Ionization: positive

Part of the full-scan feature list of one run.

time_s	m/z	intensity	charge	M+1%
467	111.518	1.1e1	-	-
467	153.977	6.1e0	-	-
468	102.014	1.0e1	-	-
468	113.016	1.3e1	-	-
468	143.961	1.2e1	-	-
468	112.519	6.1e0	-	-
469	117.930	6.1e0	-	-
469	156.972	1.2e1	-	-
470	112.016	4.2e1	-	-
470	171.995	1.6e1	-	-
470	111.522	1.6e1	-	-
470	141.957	4.0e1	-	-
470	130.009	1.4e1	-	-
471	149.949	8.1e0	-	-
471	449.248	7.2e0	-	-
472	114.976	1.1e1	-	-
472	241.883	1.2e1	-	-
472	147.970	6.1e0	-	-
473	100.011	7.1e0	-	-
474	117.962	9.1e0	-	-
475	141.960	5.0e1	-	-
476	115.963	1.9e1	-	-
476	149.957	7.9e0	-	-
476	273.233	7.1e0	-	-
476	169.978	1.9e1	-	-
477	257.225	2.7e1	-	-
477	680.260	1.6e1	-	-
477	506.260	4.9e0	-	-
478	607.312	2.3e1	-	-
478	513.304	1.1e1	-	-
478	568.327	3.8e1	-	-
478	115.968	1.8e1	-	-
479	531.291	4.9e1	-	-
479	301.250	4.9e1	-	-
479	204.975	7.8e0	-	-
479	485.289	1.2e1	-	-
480	187.965	5.1e0	-	-
482	113.015	9.1e0	-	-
482	124.960	6.1e0	-	-
482	111.982	3.0e1	-	-
